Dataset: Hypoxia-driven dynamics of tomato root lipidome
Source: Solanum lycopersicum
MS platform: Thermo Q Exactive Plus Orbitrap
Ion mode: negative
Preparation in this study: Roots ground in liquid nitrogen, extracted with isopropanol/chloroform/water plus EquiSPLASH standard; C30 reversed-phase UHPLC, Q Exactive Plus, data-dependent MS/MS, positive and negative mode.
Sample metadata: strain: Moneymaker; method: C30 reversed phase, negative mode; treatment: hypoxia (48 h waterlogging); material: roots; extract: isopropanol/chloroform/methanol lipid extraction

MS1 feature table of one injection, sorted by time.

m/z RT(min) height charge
270.879 0.88 1.9e5 -
162.911 0.88 1.8e5 -
127.036 0.88 1.8e5 -
357.121 0.88 1.7e5 -
374.124 0.88 1.7e5 -
338.867 0.88 1.7e5 -
248.093 0.88 1.7e5 -
314.861 0.88 1.7e5 -
220.870 0.88 1.6e5 -
423.091 0.88 1.6e5 -
195.029 0.88 1.6e5 -
371.099 0.88 1.6e5 -
152.995 0.88 1.5e5 -
311.002 0.88 1.5e5 -
405.168 0.88 1.4e5 -
217.054 0.88 1.4e5 -
215.032 0.88 1.4e5 -
226.012 0.88 1.4e5 -
333.193 0.88 1.4e5 -
318.090 0.88 1.4e5 -
510.153 0.88 1.3e5 -
304.832 0.88 1.2e5 -
361.070 0.88 1.2e5 -
130.058 0.88 1.2e5 -
423.160 0.88 1.2e5 -
347.025 0.88 1.2e5 -
188.915 0.88 1.1e5 -
469.193 0.88 1.1e5 -
199.022 0.88 1.1e5 -
296.062 0.88 1.0e5 -
383.148 0.88 9.2e4 -
198.944 0.88 8.9e4 -
397.127 0.88 7.7e4 -
272.877 0.88 7.7e4 -
325.093 0.91 4.4e5 -
309.119 0.91 3.3e5 -
348.054 0.91 3.3e5 -
401.109 0.91 3.2e5 1
237.025 0.91 2.2e5 -
365.138 0.91 2.0e5 -
364.096 0.91 2.0e5 -
225.061 0.91 1.7e5 -
431.192 0.91 1.6e5 -
255.091 0.91 1.5e5 -
350.051 0.91 1.4e5 -
296.082 0.91 1.3e5 -
367.151 0.91 1.2e5 -
371.137 0.91 1.1e5 -
327.122 0.91 1.1e5 -
520.182 0.91 1.1e5 -
124.003 0.91 8.8e4 -
661.215 0.91 7.8e4 -
163.024 0.94 5.6e5 -
280.908 0.94 3.1e5 -
115.002 0.94 2.1e5 -
212.920 0.94 1.8e5 -
172.024 0.97 5.6e5 -
218.030 0.97 2.2e5 -
419.064 0.97 2.1e5 -
279.056 0.97 2.0e5 -
235.061 0.97 1.9e5 -
247.046 0.97 1.7e5 -
517.133 0.97 1.2e5 -
185.045 0.97 1.0e5 -
228.160 0.99 6.7e5 -
156.980 0.99 5.4e5 -
227.092 0.99 5.4e5 -
147.065 0.99 4.8e5 -
227.071 0.99 4.8e5 -
379.125 0.99 4.3e5 -
149.023 0.99 4.0e5 -
232.082 0.99 3.6e5 -
154.013 0.99 3.4e5 -
447.095 0.99 3.4e5 -
179.034 0.99 3.3e5 -
270.056 0.99 3.2e5 -
239.092 0.99 3.0e5 -
313.128 0.99 3.0e5 -
217.108 0.99 3.0e5 -
163.039 0.99 2.9e5 -
213.076 0.99 2.9e5 -
337.151 0.99 2.8e5 -
214.144 0.99 2.8e5 -
265.119 0.99 2.7e5 -
301.071 0.99 2.7e5 -
215.092 0.99 2.7e5 -
415.197 0.99 2.7e5 -
157.050 0.99 2.6e5 -
203.055 0.99 2.6e5 -
177.018 0.99 2.5e5 -
257.082 0.99 2.5e5 -
165.055 0.99 2.4e5 -
167.034 0.99 2.3e5 -
323.099 0.99 2.2e5 -
130.943 0.99 2.2e5 -
112.003 0.99 2.1e5 -
193.050 0.99 2.1e5 -
419.156 0.99 2.1e5 -
243.123 0.99 2.0e5 -
393.177 0.99 2.0e5 -
229.108 0.99 1.8e5 -
203.092 0.99 1.8e5 -
273.134 0.99 1.8e5 -
521.124 0.99 1.8e5 -
461.203 0.99 1.7e5 -
117.018 0.99 1.7e5 -
475.126 0.99 1.6e5 -
410.075 0.99 1.6e5 -
200.129 0.99 1.6e5 -
431.229 0.99 1.6e5 -
155.070 0.99 1.6e5 -
271.060 0.99 1.6e5 -
161.044 0.99 1.5e5 -
283.117 0.99 1.5e5 -
112.944 0.99 1.5e5 -
359.133 0.99 1.5e5 -
212.020 0.99 1.5e5 -
417.213 0.99 1.5e5 -
669.245 0.99 1.4e5 -
147.044 0.99 1.3e5 -
162.019 0.99 1.3e5 -
143.034 0.99 1.3e5 -
275.150 0.99 1.3e5 -
391.162 0.99 1.2e5 -
279.135 0.99 1.2e5 -
347.098 0.99 1.2e5 -
507.244 0.99 1.1e5 -
241.071 0.99 1.1e5 -
201.076 0.99 1.1e5 -
195.065 0.99 1.1e5 -
183.065 0.99 1.1e5 -
569.244 0.99 1.1e5 -
461.166 0.99 1.0e5 -
271.119 0.99 1.0e5 -
475.180 0.99 9.6e4 -
214.108 0.99 9.1e4 -
323.163 0.99 9.0e4 -
245.103 0.99 8.3e4 -
317.160 1.02 6.5e5 -
255.124 1.02 6.2e5 -
169.086 1.02 6.1e5 -
175.097 1.02 6.0e5 -
325.202 1.02 5.8e5 -
479.213 1.02 5.6e5 1
117.054 1.02 5.3e5 -
199.097 1.02 5.0e5 -
287.150 1.02 5.0e5 -
171.065 1.02 5.0e5 -
159.029 1.02 4.9e5 -
159.065 1.02 4.9e5 -
269.140 1.02 4.2e5 -
203.128 1.02 4.1e5 -
379.161 1.02 4.0e5 -
189.112 1.02 3.8e5 -
297.171 1.02 3.5e5 -
113.023 1.02 3.5e5 -
105.018 1.02 3.5e5 -
323.186 1.02 3.4e5 -
283.155 1.02 3.3e5 -
225.113 1.02 3.2e5 -
497.224 1.02 3.1e5 -
213.113 1.02 3.1e5 -
493.229 1.02 3.1e5 -
177.055 1.02 3.0e5 -
157.086 1.02 3.0e5 -
118.028 1.02 3.0e5 -
183.102 1.02 2.9e5 -
393.050 1.02 2.9e5 -
209.081 1.02 2.8e5 -
341.197 1.02 2.7e5 -
192.996 1.02 2.6e5 -
197.081 1.02 2.5e5 -
168.029 1.02 2.5e5 -
257.140 1.02 2.4e5 -
346.076 1.02 2.3e5 -
487.218 1.02 2.3e5 -
238.072 1.02 2.3e5 -
164.946 1.02 2.3e5 -
280.062 1.02 2.2e5 -
257.103 1.02 2.2e5 -
207.066 1.02 2.2e5 -
318.062 1.02 2.2e5 -
143.070 1.02 2.1e5 -
255.066 1.02 2.1e5 -
303.145 1.02 2.1e5 -
231.123 1.02 2.1e5 -
161.081 1.02 2.1e5 -
327.181 1.02 2.1e5 -
273.171 1.02 2.0e5 -
245.139 1.02 2.0e5 -
295.155 1.02 2.0e5 -
285.134 1.02 1.8e5 -
135.044 1.02 1.8e5 -
309.146 1.02 1.7e5 -
353.161 1.02 1.7e5 -
267.087 1.02 1.7e5 -
279.160 1.02 1.7e5 -
207.138 1.02 1.7e5 -
335.161 1.02 1.6e5 -
271.155 1.02 1.6e5 -
